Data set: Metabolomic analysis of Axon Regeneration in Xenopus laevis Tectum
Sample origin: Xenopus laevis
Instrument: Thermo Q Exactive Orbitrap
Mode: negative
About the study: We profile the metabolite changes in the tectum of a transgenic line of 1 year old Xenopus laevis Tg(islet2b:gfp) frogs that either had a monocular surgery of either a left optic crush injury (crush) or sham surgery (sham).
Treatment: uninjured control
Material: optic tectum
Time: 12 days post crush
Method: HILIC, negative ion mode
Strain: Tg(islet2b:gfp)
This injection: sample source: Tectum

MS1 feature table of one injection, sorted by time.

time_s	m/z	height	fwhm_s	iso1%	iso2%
148	248.9607	2.9e4	7	-	-
148	251.8463	2.7e4	4	-	-
148	126.8801	2.6e4	4	-	-
148	75.0076	2.5e4	5	-	-
148	122.8930	2.5e4	7	-	-
148	392.1928	2.3e4	4	-	-
148	215.8770	2.3e4	3	-	-
148	102.9558	2.3e4	6	-	-
148	213.8829	2.3e4	8	-	-
148	298.9433	2.2e4	7	-	-
148	311.1690	2.2e4	8	-	-
148	287.1517	2.2e4	4	-	-
148	220.8345	2.2e4	4	-	-
148	256.0497	2.2e4	5	-	-
148	309.1017	2.1e4	8	-	-
148	118.0136	2.0e4	8	-	-
148	116.0206	2.0e4	6	-	-
148	105.0182	1.9e4	5	-	-
148	174.8643	1.9e4	3	-	-
148	121.0034	1.8e4	4	-	-
148	179.9024	1.8e4	6	-	-
148	418.0815	1.8e4	6	-	-
148	165.9024	1.8e4	8	-	-
148	193.0350	1.7e4	7	-	-
148	110.9747	1.7e4	5	-	-
148	98.9057	1.7e4	7	-	-
148	281.1259	1.7e4	6	-	-
148	438.2440	1.7e4	4	-	-
148	336.0783	1.6e4	8	-	-
148	326.8305	1.6e4	4	-	-
148	152.9247	1.6e4	6	-	-
148	245.9475	1.5e4	7	-	-
148	121.9121	1.5e4	8	-	-
148	88.0028	1.5e4	9	-	-
148	387.0784	1.5e4	8	-	-
148	383.1575	1.4e4	7	-	-
148	342.1200	1.4e4	8	-	-
148	433.2362	1.4e4	5	-	-
148	145.9409	1.4e4	9	-	-
148	71.5204	1.4e4	7	-	-
148	177.8442	1.4e4	5	-	-
148	87.0076	1.4e4	5	-	-
148	378.1508	1.4e4	6	-	-
148	133.9908	1.3e4	6	-	-
148	84.9500	1.3e4	5	-	-
148	636.3695	1.3e4	8	-	-
148	261.0230	1.2e4	5	-	-
148	128.8771	1.2e4	6	-	-
148	259.0013	1.2e4	8	-	-
148	309.9586	1.2e4	7	-	-
148	183.0061	1.2e4	8	-	-
148	297.1533	1.2e4	9	-	-
148	217.8654	1.2e4	3	-	-
148	126.9041	1.2e4	7	-	-
148	158.0716	1.1e4	7	-	-
148	237.8864	1.1e4	4	-	-
148	188.8576	1.1e4	4	-	-
148	210.0253	1.0e4	8	-	-
148	177.0124	1.0e4	10	-	-
148	789.4836	9.8e3	7	-	-
149	193.8152	3.1e5	5	-	-
149	212.9789	1.6e5	19	-	-
149	196.8109	1.2e5	7	-	-
149	176.8168	5.4e4	7	-	-
149	144.9909	3.6e4	21	-	-
149	228.9941	3.6e4	5	-	-
149	194.9882	2.2e4	19	-	-
149	233.8084	1.4e4	4	-	-
149	294.9825	1.4e4	8	-	-
150	199.8095	1.1e4	10	-	-
153	82.9706	9.7e4	3	-	-
153	178.9767	2.4e4	18	-	-
155	197.8028	2.9e4	8	-	-
158	176.8168	3.0e5	3	-	-
158	68.9945	1.6e5	8	-	-
158	204.7912	1.3e5	4	-	-
158	156.0560	8.0e4	3	-	-
158	164.0042	7.1e4	5	-	-
158	146.9652	5.9e4	6	-	-
158	209.8336	5.8e4	7	-	-
158	135.9702	5.5e4	4	-	-
158	129.9749	4.0e4	4	-	-
158	163.8389	3.8e4	7	-	-
158	248.9608	3.3e4	4	-	-
158	172.1473	2.6e4	6	-	-
158	175.9805	2.2e4	8	-	-
158	298.9432	2.1e4	10	-	-
158	197.8138	1.8e4	10	-	-
158	207.9184	1.5e4	7	-	-
158	113.0165	1.3e4	6	-	-
158	352.0730	1.2e4	21	-	-
158	161.8492	1.1e4	6	-	-
158	179.8400	1.0e4	9	-	-
158	179.9024	9.9e3	5	-	-
158	126.9042	9.8e3	6	-	-
158	121.0285	9.7e3	9	-	-
158	159.8446	9.6e3	7	-	-
158	275.8245	9.2e3	12	-	-
159	80.9736	3.0e5	5	-	-
159	134.0462	1.3e4	7	-	-
159	87.7170	9.3e3	4	-	-
160	128.0167	2.4e4	9	-	-
161	255.8225	3.7e5	7	-	-
161	136.8622	3.7e5	8	-	-
161	206.7891	3.6e5	4	-	-
161	173.0846	3.5e5	7	12	-
161	257.8196	3.3e5	7	-	-
161	93.0068	3.2e5	7	-	-
161	139.0011	2.5e5	7	-	-
161	210.0615	2.5e5	8	11	-
161	245.7526	2.4e5	6	-	-
161	205.8395	2.3e5	7	-	-
161	207.8366	2.2e5	7	-	-
161	222.7648	2.2e5	4	-	-
161	328.1285	2.0e5	7	-	-
161	148.0067	2.0e5	5	-	-
161	180.8129	1.8e5	6	-	-
161	208.7864	1.8e5	6	-	-
161	180.8120	1.8e5	4	-	-
161	224.7628	1.6e5	4	-	-
161	300.0971	1.5e5	4	-	-
161	126.9214	1.5e5	4	-	-
161	259.8167	1.4e5	6	-	-
161	190.9280	1.4e5	6	-	-
161	252.0145	1.3e5	4	10	87
161	285.7081	1.3e5	4	-	-
161	136.8611	1.3e5	4	-	-
161	158.8461	1.2e5	7	-	-
161	124.9234	1.1e5	4	-	-
161	287.7057	1.1e5	4	-	-
161	156.0561	1.1e5	4	-	-
161	135.9702	1.0e5	4	-	-
161	345.1839	1.0e5	4	-	-
161	107.9928	9.9e4	4	-	-
161	391.1896	9.9e4	7	22	-
161	233.8083	8.7e4	7	-	-
161	78.9177	8.6e4	4	-	-
161	220.7667	8.4e4	4	-	-
161	260.1409	8.2e4	4	17	-
161	386.0752	8.1e4	8	-	-
161	128.9587	8.1e4	4	-	-
161	182.8101	7.9e4	3	-	-
161	231.8104	7.7e4	8	-	-
161	232.1092	7.5e4	6	10	-
161	287.0784	6.8e4	4	-	-
161	244.9855	6.2e4	19	-	-
161	180.9726	6.0e4	8	-	-
161	246.1250	6.0e4	8	-	-
161	203.7988	5.9e4	16	-	-
161	372.1306	5.9e4	8	-	-
161	138.0048	5.7e4	7	-	-
161	206.0127	5.3e4	6	-	-
161	199.8233	5.3e4	4	-	-
161	264.1359	5.3e4	7	16	-
161	237.7651	5.2e4	6	-	-
161	159.8688	5.1e4	7	-	-
161	231.9318	5.0e4	7	-	-
161	283.7102	4.9e4	4	-	-
161	381.1608	4.7e4	5	-	-
161	105.9594	4.7e4	8	-	-
161	164.1017	4.6e4	7	-	-
161	277.1310	4.6e4	7	-	-
161	250.7393	4.6e4	4	-	-
161	301.7698	4.5e4	5	-	-
161	220.8142	4.4e4	4	-	-
161	289.7032	4.3e4	4	-	-
161	226.7609	4.1e4	4	-	-
161	82.9530	4.1e4	5	-	-
161	182.9881	3.7e4	7	-	-
161	135.0750	3.7e4	7	-	-
161	115.0027	3.7e4	8	-	-
161	256.0499	3.5e4	5	-	-
161	168.9888	3.5e4	14	-	-
161	84.0079	3.4e4	4	-	-
161	253.8271	3.4e4	4	-	-
161	102.9557	3.2e4	5	-	-
161	252.7371	3.1e4	4	-	-
161	129.0549	3.1e4	6	-	-
161	219.0907	3.0e4	4	-	-
161	135.0192	2.9e4	6	-	-
161	299.7723	2.9e4	6	-	-
161	228.0515	2.8e4	3	-	-
161	236.0809	2.8e4	5	-	-
161	180.8781	2.7e4	7	-	-
161	247.7498	2.7e4	6	-	-
161	190.0037	2.7e4	7	-	-
161	158.0817	2.7e4	7	-	-
161	287.1518	2.6e4	5	-	-
161	206.1128	2.6e4	7	-	-
161	250.1118	2.5e4	7	-	-
161	834.5093	2.5e4	7	-	-
161	199.7997	2.5e4	6	-	-
161	181.8370	2.4e4	4	-	-
161	231.0711	2.4e4	5	-	-
161	118.0037	2.3e4	7	-	-
161	210.7834	2.3e4	8	-	-
161	336.0784	2.3e4	7	-	-
161	258.8194	2.3e4	5	-	-
161	203.8196	2.2e4	4	-	-
161	116.9275	2.2e4	3	-	-
161	149.9935	2.2e4	7	-	-
161	116.0207	2.2e4	7	-	-
161	131.0355	2.1e4	7	-	-
161	248.7409	2.1e4	5	-	-
161	236.0959	2.1e4	9	-	-
161	315.1162	2.1e4	8	-	-
161	311.1693	2.1e4	4	-	-
161	222.0802	2.1e4	4	-	-
161	307.9613	1.9e4	5	-	-
161	202.7959	1.8e4	5	-	-
161	383.1578	1.8e4	6	-	-
161	115.0198	1.7e4	8	-	-
161	281.1261	1.7e4	7	-	-
161	130.0500	1.7e4	8	-	-
161	193.0351	1.7e4	5	-	-
161	204.7933	1.6e4	3	-	-
161	144.9766	1.4e4	7	-	-
161	133.9909	1.4e4	8	-	-
161	321.1034	1.4e4	5	-	-
161	158.0717	1.4e4	7	-	-
161	789.4571	1.3e4	8	-	-
161	68.9937	1.2e4	9	-	-
161	318.0877	1.1e4	6	-	-
161	71.5204	9.4e3	9	-	-
161	144.9227	9.4e3	5	-	-
161	789.5094	9.3e3	6	-	-
161	87.7192	9.3e3	8	-	-
167	80.9736	3.0e5	9	-	-
167	221.8002	2.6e5	3	3	-
167	155.8733	1.7e5	4	-	-
167	123.9010	6.6e4	3	-	-
167	112.9822	4.0e4	6	-	-
167	137.0079	2.9e4	8	-	-
168	312.7316	2.1e4	7	-	-
168	309.1016	1.5e4	6	-	-
168	636.3694	1.1e4	10	-	-
169	68.9945	3.0e5	4	-	-
169	287.0847	2.9e5	5	-	-
169	146.9378	2.5e5	4	-	-
169	180.8125	2.1e5	4	-	-
169	216.8768	2.0e5	5	-	-
169	267.7484	1.8e5	6	-	-
169	226.9784	1.5e5	4	-	-
169	157.8716	1.4e5	5	-	-
169	191.8547	1.3e5	4	-	-
169	241.8990	1.2e5	4	-	-
169	269.7464	1.1e5	5	-	-
169	138.8592	1.1e5	4	-	-
169	197.8895	1.1e5	4	-	-
169	265.7504	1.0e5	5	-	-
169	139.0011	9.7e4	6	-	-
169	170.8703	9.6e4	4	-	-
169	157.8704	8.4e4	4	-	-
169	328.1284	8.3e4	4	-	-
169	210.8838	7.9e4	4	-	-
169	156.0560	7.2e4	4	-	-
169	172.8673	6.9e4	4	-	-
169	182.8100	6.6e4	6	-	-
169	125.8981	5.3e4	4	-	-
169	135.0749	5.1e4	6	-	-
169	158.8460	4.9e4	4	-	-
169	178.8798	4.8e4	4	-	-
169	224.9087	4.8e4	4	-	-
169	265.8776	4.6e4	5	-	-
169	192.9284	4.5e4	5	-	-
169	162.9817	4.4e4	4	-	-
169	159.8780	4.1e4	4	-	-
169	238.8582	4.0e4	5	-	-
169	141.8672	4.0e4	4	-	-
169	212.8845	3.5e4	5	-	-
169	271.7439	3.4e4	6	-	-
169	207.9183	3.4e4	5	-	-
169	199.8866	3.4e4	5	-	-
169	230.7663	3.3e4	4	-	-
169	232.7637	3.0e4	4	-	-
169	212.8819	3.0e4	4	-	-
169	127.8963	2.9e4	4	-	-
169	145.9409	2.7e4	5	-	-
169	205.8394	2.7e4	4	-	-
169	126.8800	2.5e4	4	-	-
169	240.8554	2.0e4	6	-	-
169	135.0038	1.9e4	5	-	-
169	326.8306	1.7e4	8	-	-
169	258.9161	1.6e4	5	-	-
169	228.0103	1.5e4	7	-	-
169	314.7293	1.5e4	6	-	-
169	229.7909	1.4e4	5	-	-
169	144.9424	1.4e4	7	-	-
169	212.8345	1.3e4	5	-	-
169	315.7344	1.2e4	4	-	-
169	498.2804	1.1e4	7	-	-
169	248.8025	1.0e4	3	-	-
169	144.8929	1.0e4	6	-	-
169	313.7367	9.5e3	6	-	-
169	213.8830	9.5e3	5	-	-
169	158.0717	9.3e3	8	-	-
171	134.0462	3.0e5	8	-	-
173	146.9377	3.8e5	4	-	-
173	182.8099	3.4e5	4	-	-
173	123.9010	3.1e5	4	-	-
173	212.9788	2.9e5	4	-	-
173	226.9783	2.8e5	4	-	-
173	265.7503	2.6e5	4	-	-
173	241.8989	2.6e5	4	-	-
173	201.8212	2.4e5	4	-	-
173	170.8701	2.4e5	4	-	-
173	138.8592	2.4e5	4	-	-
173	189.9310	2.2e5	4	-	-
173	328.1282	2.1e5	4	-	-
173	235.9260	1.8e5	4	-	-
173	199.8231	1.8e5	4	-	-
173	172.8672	1.8e5	4	-	-
173	235.8053	1.6e5	7	-	-
173	314.1126	1.6e5	4	-	-
173	180.8990	1.6e5	4	-	-
173	212.8843	1.6e5	5	-	-
173	226.7606	1.6e5	6	-	-
173	135.0748	1.5e5	5	-	-
173	197.8894	1.4e5	4	-	-
173	141.8671	1.2e5	4	-	-
173	207.8363	1.2e5	4	-	-
173	224.8033	1.2e5	8	-	-
173	188.9325	1.2e5	5	-	-
173	238.8581	1.2e5	4	-	-
173	265.8775	1.2e5	4	-	-
173	125.8992	1.1e5	5	-	-
173	258.8295	8.9e4	6	-	-
173	84.0078	8.8e4	4	-	-
173	210.8838	8.8e4	4	-	-
173	271.7438	8.7e4	4	-	-
173	142.8957	8.4e4	5	-	-
173	143.8641	8.1e4	7	-	-
173	248.9605	8.1e4	5	-	-
173	209.0676	7.5e4	4	-	-
173	186.8970	7.4e4	7	-	-
173	260.8276	7.3e4	6	-	-
173	125.8981	6.8e4	5	-	-
173	82.9529	6.6e4	4	-	-
173	313.6959	6.4e4	5	-	-
173	194.9881	5.5e4	4	-	-
173	258.9160	5.1e4	5	-	-
173	248.8872	5.1e4	6	-	-
173	182.8961	4.7e4	5	-	-
173	126.8799	4.4e4	3	-	-
173	336.8594	4.3e4	5	-	-
173	172.0737	3.9e4	7	-	-
173	595.3261	3.9e4	3	-	-
173	167.8508	3.7e4	4	-	-
173	276.7138	3.3e4	4	-	-
173	207.9182	3.2e4	5	-	-
173	234.7615	3.1e4	4	-	-
173	133.9907	3.0e4	7	-	-
173	194.9239	2.8e4	5	-	-
173	87.7208	2.5e4	7	-	-
173	305.9634	2.0e4	6	-	-
173	145.9408	1.9e4	5	-	-
173	144.8937	1.7e4	9	-	-
174	180.0519	9.9e4	5	-	-
174	275.8242	3.1e4	5	-	-
174	789.5099	2.6e4	6	-	-
177	78.9174	4.1e4	6	-	-
178	328.1281	3.6e5	5	-	-
178	210.0613	3.6e5	6	-	-
178	182.8098	3.0e5	5	-	-
178	157.8716	2.8e5	5	-	-
178	156.0558	2.7e5	6	-	-
178	201.8211	2.6e5	8	-	-
178	285.7078	2.6e5	5	-	-
178	208.7861	2.3e5	5	-	-
178	158.8459	2.3e5	4	-	-
178	259.8163	2.2e5	6	-	-
178	254.0122	2.2e5	5	-	-
178	196.8109	2.1e5	5	-	-
178	252.0142	2.1e5	6	-	-
178	226.9782	2.0e5	10	-	-
178	199.8231	2.0e5	5	-	-
178	235.9260	2.0e5	5	-	-
178	314.1125	1.9e5	4	-	-
178	157.8701	1.8e5	14	-	-
178	300.0968	1.8e5	12	-	-
178	287.7054	1.8e5	12	-	-
178	189.9309	1.8e5	5	-	-
178	386.0748	1.7e5	14	-	-
178	226.7607	1.7e5	6	-	-
178	231.9315	1.6e5	9	-	-
178	200.8050	1.6e5	12	-	-
178	105.9593	1.5e5	5	-	-
178	332.1231	1.2e5	14	-	-
178	159.8686	1.2e5	10	-	-
178	301.7694	1.2e5	6	-	-
178	115.0026	1.0e5	18	-	-
178	237.7649	1.0e5	4	-	-
178	168.9887	9.7e4	16	-	-
178	250.7390	9.0e4	3	-	-
178	287.0783	7.1e4	7	-	-
178	283.7100	7.0e4	4	-	-
178	277.1306	6.7e4	7	-	-
178	158.0715	6.3e4	7	-	-
179	246.1248	3.6e5	18	-	-
179	834.5092	3.2e5	9	56	-
